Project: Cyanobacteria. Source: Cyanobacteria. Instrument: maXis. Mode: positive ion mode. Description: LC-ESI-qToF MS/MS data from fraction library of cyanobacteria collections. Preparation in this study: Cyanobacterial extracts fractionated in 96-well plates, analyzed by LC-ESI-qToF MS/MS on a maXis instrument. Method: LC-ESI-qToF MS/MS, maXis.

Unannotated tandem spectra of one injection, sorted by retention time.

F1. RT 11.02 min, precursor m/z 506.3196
moz:206.020 | y:285
moz:226.952 | y:274
moz:228.027 | y:250
moz:229.058 | y:268
moz:239.031 | y:268
moz:256.258 | y:392
moz:257.312 | y:262
moz:306.902 | y:232
moz:389.713 | y:250
moz:441.292 | y:285
moz:469.363 | y:785
moz:469.804 | y:315
moz:483.938 | y:291
moz:503.408 | y:238
moz:503.500 | y:999
moz:504.289 | y:244
moz:504.438 | y:280
moz:506.321 | y:761

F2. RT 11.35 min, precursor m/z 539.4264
moz:178.057 | y:55
moz:199.213 | y:59
moz:226.954 | y:55
moz:258.121 | y:60
moz:266.280 | y:51
moz:285.306 | y:50
moz:333.227 | y:58
moz:366.405 | y:50
moz:401.835 | y:52
moz:430.051 | y:65
moz:469.365 | y:59
moz:474.347 | y:55
moz:478.361 | y:55
moz:536.576 | y:153
moz:536.608 | y:226
moz:537.406 | y:81
moz:537.585 | y:60
moz:539.428 | y:999

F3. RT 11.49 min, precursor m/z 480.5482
moz:160.072 | y:15
moz:173.078 | y:13
moz:226.953 | y:14
moz:228.232 | y:13
moz:243.936 | y:12
moz:283.738 | y:13
moz:348.033 | y:12
moz:362.924 | y:12
moz:386.757 | y:13
moz:388.929 | y:13
moz:403.020 | y:13
moz:418.184 | y:13
moz:442.061 | y:14
moz:447.775 | y:14
moz:475.813 | y:14
moz:477.106 | y:13
moz:477.782 | y:13
moz:480.551 | y:999

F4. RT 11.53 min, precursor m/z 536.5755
moz:100.072 | y:127
moz:160.198 | y:149
moz:175.147 | y:159
moz:185.154 | y:174
moz:214.254 | y:257
moz:226.950 | y:212
moz:265.958 | y:143
moz:299.304 | y:149
moz:336.949 | y:146
moz:467.099 | y:146
moz:470.361 | y:193
moz:486.881 | y:152
moz:504.830 | y:159
moz:533.482 | y:133
moz:533.864 | y:155
moz:534.424 | y:178
moz:534.558 | y:212
moz:536.571 | y:999

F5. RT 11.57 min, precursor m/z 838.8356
moz:158.964 | y:114
moz:226.951 | y:999
moz:227.958 | y:126
moz:228.954 | y:165
moz:291.195 | y:88
moz:293.997 | y:90
moz:294.949 | y:128
moz:347.372 | y:94
moz:362.924 | y:223
moz:430.908 | y:207
moz:431.348 | y:203
moz:498.900 | y:104
moz:566.894 | y:359
moz:634.872 | y:191
moz:695.226 | y:94
moz:702.874 | y:169
moz:703.855 | y:136
moz:838.842 | y:106

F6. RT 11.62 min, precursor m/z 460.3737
moz:91.005 | y:120
moz:143.063 | y:128
moz:159.005 | y:511
moz:195.147 | y:474
moz:227.009 | y:999
moz:228.966 | y:128
moz:252.975 | y:120
moz:255.218 | y:111
moz:263.195 | y:114
moz:375.969 | y:123
moz:390.059 | y:126
moz:390.341 | y:131
moz:439.518 | y:128
moz:455.434 | y:120
moz:457.343 | y:120
moz:457.427 | y:511
moz:457.459 | y:168
moz:458.436 | y:126

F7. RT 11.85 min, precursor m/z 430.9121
moz:137.097 | y:63
moz:158.964 | y:266
moz:158.993 | y:67
moz:167.069 | y:65
moz:179.078 | y:61
moz:226.952 | y:999
moz:227.070 | y:108
moz:228.954 | y:78
moz:232.130 | y:78
moz:263.016 | y:59
moz:294.929 | y:61
moz:294.956 | y:84
moz:320.865 | y:65
moz:362.936 | y:93
moz:391.382 | y:63
moz:404.884 | y:61
moz:429.303 | y:55
moz:429.367 | y:54

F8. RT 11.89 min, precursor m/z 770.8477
moz:159.006 | y:189
moz:197.094 | y:45
moz:200.152 | y:52
moz:227.010 | y:999
moz:228.011 | y:138
moz:263.193 | y:101
moz:269.194 | y:57
moz:295.012 | y:97
moz:363.019 | y:347
moz:431.024 | y:436
moz:499.028 | y:522
moz:501.036 | y:53
moz:516.004 | y:47
moz:567.032 | y:508
moz:635.040 | y:240
moz:636.043 | y:62
moz:703.041 | y:159
moz:768.719 | y:51

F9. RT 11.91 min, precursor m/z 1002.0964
moz:159.003 | y:221
moz:227.009 | y:293
moz:295.024 | y:127
moz:327.276 | y:92
moz:363.016 | y:198
moz:395.029 | y:85
moz:431.016 | y:230
moz:494.690 | y:999
moz:495.695 | y:253
moz:496.696 | y:159
moz:522.732 | y:94
moz:657.436 | y:90
moz:664.411 | y:83
moz:703.051 | y:97
moz:729.360 | y:110
moz:763.484 | y:95
moz:805.017 | y:83
moz:909.558 | y:88

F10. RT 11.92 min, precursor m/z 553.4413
moz:199.114 | y:340
moz:227.007 | y:326
moz:276.163 | y:313
moz:309.297 | y:286
moz:347.382 | y:306
moz:352.988 | y:453
moz:473.491 | y:286
moz:508.672 | y:719
moz:509.673 | y:486
moz:548.999 | y:300
moz:549.718 | y:293
moz:550.642 | y:420
moz:550.698 | y:293
moz:550.768 | y:999
moz:551.404 | y:406
moz:551.496 | y:433
moz:551.601 | y:306
moz:551.770 | y:813

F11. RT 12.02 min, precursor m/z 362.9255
moz:159.004 | y:560
moz:189.066 | y:40
moz:227.008 | y:999
moz:228.014 | y:43
moz:229.134 | y:31
moz:249.173 | y:32
moz:320.015 | y:36
moz:360.332 | y:35
moz:361.409 | y:34

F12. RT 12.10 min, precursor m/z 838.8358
moz:158.967 | y:117
moz:226.953 | y:999
moz:227.960 | y:73
moz:362.932 | y:217
moz:430.910 | y:144
moz:468.151 | y:78
moz:498.903 | y:101
moz:499.088 | y:70
moz:565.290 | y:98
moz:566.886 | y:388
moz:567.910 | y:117
moz:568.890 | y:79
moz:631.500 | y:78
moz:634.873 | y:71
moz:636.875 | y:81
moz:702.863 | y:258
moz:836.573 | y:71
moz:836.717 | y:92

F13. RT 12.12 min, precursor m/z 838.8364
moz:158.965 | y:195
moz:159.001 | y:85
moz:226.951 | y:999
moz:265.962 | y:72
moz:305.184 | y:74
moz:349.256 | y:71
moz:362.925 | y:204
moz:430.913 | y:230
moz:519.889 | y:72
moz:566.888 | y:296
moz:567.894 | y:86
moz:568.886 | y:71
moz:583.443 | y:74
moz:585.480 | y:77
moz:634.876 | y:309
moz:702.863 | y:190
moz:770.859 | y:100
moz:771.846 | y:80

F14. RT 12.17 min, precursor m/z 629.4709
moz:122.127 | y:286
moz:136.147 | y:146
moz:159.005 | y:228
moz:219.193 | y:152
moz:227.010 | y:999
moz:305.288 | y:161
moz:363.016 | y:283
moz:427.974 | y:158
moz:431.032 | y:283
moz:473.420 | y:152
moz:530.654 | y:330
moz:531.658 | y:242
moz:551.123 | y:178
moz:598.543 | y:202
moz:626.650 | y:196
moz:626.694 | y:158
moz:626.790 | y:251
moz:627.540 | y:257

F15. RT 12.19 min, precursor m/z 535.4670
moz:227.066 | y:999
moz:244.062 | y:341
moz:272.205 | y:274
moz:363.110 | y:426
moz:366.312 | y:432
moz:424.495 | y:274
moz:451.736 | y:292
moz:454.079 | y:298
moz:474.015 | y:298
moz:479.793 | y:286
moz:521.919 | y:286
moz:532.621 | y:493
moz:532.799 | y:743
moz:533.120 | y:286
moz:533.531 | y:347
moz:533.604 | y:439
moz:533.718 | y:335
moz:533.809 | y:731

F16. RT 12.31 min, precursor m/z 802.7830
moz:135.076 | y:106
moz:159.046 | y:95
moz:196.202 | y:108
moz:227.062 | y:999
moz:277.320 | y:97
moz:295.098 | y:119
moz:363.103 | y:168
moz:397.092 | y:99
moz:431.129 | y:220
moz:493.128 | y:93
moz:494.810 | y:125
moz:499.139 | y:231
moz:501.162 | y:95
moz:527.194 | y:88
moz:567.166 | y:121
moz:717.815 | y:93
moz:799.450 | y:95
moz:801.128 | y:97

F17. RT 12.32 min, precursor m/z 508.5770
moz:102.140 | y:749
moz:187.203 | y:716
moz:227.060 | y:916
moz:231.037 | y:816
moz:353.070 | y:599
moz:371.342 | y:733
moz:409.124 | y:799
moz:409.414 | y:649
moz:453.982 | y:583
moz:455.803 | y:583
moz:465.227 | y:599
moz:482.138 | y:599
moz:505.742 | y:450
moz:506.534 | y:633
moz:506.709 | y:616
moz:506.773 | y:999

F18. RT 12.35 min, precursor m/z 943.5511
moz:227.056 | y:205
moz:431.109 | y:203
moz:466.744 | y:143
moz:571.502 | y:434
moz:572.501 | y:391
moz:589.518 | y:630
moz:590.522 | y:258
moz:591.506 | y:153
moz:603.542 | y:145
moz:605.513 | y:164
moz:615.512 | y:371
moz:616.518 | y:160
moz:621.560 | y:434
moz:622.564 | y:178
moz:647.554 | y:516
moz:665.571 | y:999
moz:666.579 | y:365
moz:942.013 | y:165

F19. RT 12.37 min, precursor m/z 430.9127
moz:91.025 | y:73
moz:91.994 | y:85
moz:137.161 | y:69
moz:159.038 | y:269
moz:184.981 | y:53
moz:223.157 | y:73
moz:227.060 | y:999
moz:228.059 | y:68
moz:229.068 | y:77
moz:230.096 | y:75
moz:295.083 | y:62
moz:311.750 | y:71
moz:363.100 | y:113
moz:404.309 | y:69
moz:428.507 | y:71
moz:429.080 | y:120

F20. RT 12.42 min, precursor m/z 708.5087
moz:227.059 | y:160
moz:229.075 | y:76
moz:384.325 | y:79
moz:439.404 | y:177
moz:440.426 | y:81
moz:495.501 | y:999
moz:496.499 | y:227
moz:497.514 | y:93
moz:551.589 | y:347
moz:552.600 | y:268
moz:553.599 | y:120
moz:607.672 | y:442
moz:608.681 | y:139
moz:663.768 | y:621
moz:664.772 | y:434
moz:665.787 | y:104
moz:666.786 | y:76
moz:705.818 | y:216

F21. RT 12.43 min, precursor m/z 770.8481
moz:108.131 | y:166
moz:111.123 | y:67
moz:159.041 | y:249
moz:227.062 | y:999
moz:231.219 | y:89
moz:363.099 | y:174
moz:431.120 | y:397
moz:499.134 | y:198
moz:501.152 | y:73
moz:567.160 | y:313
moz:576.585 | y:67
moz:635.172 | y:100
moz:636.180 | y:71
moz:703.200 | y:214
moz:704.210 | y:68
moz:704.945 | y:108
moz:705.108 | y:82
moz:707.854 | y:67

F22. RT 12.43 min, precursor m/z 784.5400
moz:81.066 | y:106
moz:122.154 | y:999
moz:123.151 | y:431
moz:124.147 | y:322
moz:159.038 | y:102
moz:227.060 | y:366
moz:229.072 | y:90
moz:368.444 | y:92
moz:431.132 | y:138
moz:448.116 | y:128
moz:552.589 | y:112
moz:584.181 | y:94
moz:663.765 | y:184
moz:685.760 | y:698
moz:686.766 | y:392
moz:689.756 | y:120
moz:726.026 | y:104
moz:781.505 | y:96

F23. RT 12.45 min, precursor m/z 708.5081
moz:227.065 | y:94
moz:371.348 | y:72
moz:373.352 | y:48
moz:383.327 | y:47
moz:439.413 | y:150
moz:440.415 | y:66
moz:495.504 | y:999
moz:496.506 | y:230
moz:551.592 | y:286
moz:552.597 | y:200
moz:607.688 | y:146
moz:608.683 | y:154
moz:663.770 | y:541
moz:664.776 | y:224
moz:688.797 | y:66
moz:705.718 | y:44
moz:705.817 | y:77
moz:706.788 | y:59

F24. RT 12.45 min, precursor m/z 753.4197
moz:135.063 | y:32
moz:159.040 | y:33
moz:159.057 | y:32
moz:208.165 | y:40
moz:227.063 | y:72
moz:291.335 | y:32
moz:311.191 | y:38
moz:376.445 | y:39
moz:380.108 | y:52
moz:391.408 | y:33
moz:457.542 | y:41
moz:668.345 | y:38
moz:685.765 | y:999
moz:686.769 | y:595
moz:687.766 | y:151
moz:709.721 | y:44
moz:711.718 | y:55
moz:750.877 | y:44

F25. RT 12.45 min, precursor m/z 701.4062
moz:159.040 | y:327
moz:227.062 | y:603
moz:244.063 | y:131
moz:289.062 | y:271
moz:295.082 | y:199
moz:363.102 | y:211
moz:395.143 | y:140
moz:406.426 | y:125
moz:410.344 | y:140
moz:431.121 | y:999
moz:499.147 | y:134
moz:518.123 | y:119
moz:567.164 | y:181
moz:569.459 | y:146
moz:628.718 | y:119
moz:637.711 | y:131
moz:685.769 | y:166
moz:686.771 | y:131

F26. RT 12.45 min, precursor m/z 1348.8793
moz:685.765 | y:999
moz:686.769 | y:470
moz:687.774 | y:116

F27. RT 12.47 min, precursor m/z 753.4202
moz:94.109 | y:34
moz:146.189 | y:57
moz:227.063 | y:74
moz:243.048 | y:32
moz:289.071 | y:44
moz:384.901 | y:36
moz:442.104 | y:31
moz:685.763 | y:999
moz:686.767 | y:559
moz:687.769 | y:214
moz:688.774 | y:34
moz:693.239 | y:34
moz:703.775 | y:60
moz:709.725 | y:87
moz:710.722 | y:34
moz:750.910 | y:49
moz:751.762 | y:35

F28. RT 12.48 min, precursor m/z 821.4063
moz:157.159 | y:41
moz:157.172 | y:41
moz:158.180 | y:40
moz:159.041 | y:49
moz:159.177 | y:48
moz:161.184 | y:99
moz:162.189 | y:54
moz:163.206 | y:41
moz:164.206 | y:72
moz:176.041 | y:42
moz:227.060 | y:82
moz:244.059 | y:42
moz:307.709 | y:44
moz:685.763 | y:999
moz:686.766 | y:245
moz:687.775 | y:202
moz:818.949 | y:56
moz:819.770 | y:41

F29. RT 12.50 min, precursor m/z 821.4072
moz:107.000 | y:35
moz:156.062 | y:36
moz:161.185 | y:58
moz:162.186 | y:67
moz:163.201 | y:66
moz:164.214 | y:37
moz:227.059 | y:49
moz:275.251 | y:36
moz:303.340 | y:47
moz:311.287 | y:35
moz:363.099 | y:37
moz:447.034 | y:45
moz:488.564 | y:77
moz:586.092 | y:35
moz:646.038 | y:41
moz:685.761 | y:999
moz:686.762 | y:262
moz:687.764 | y:107
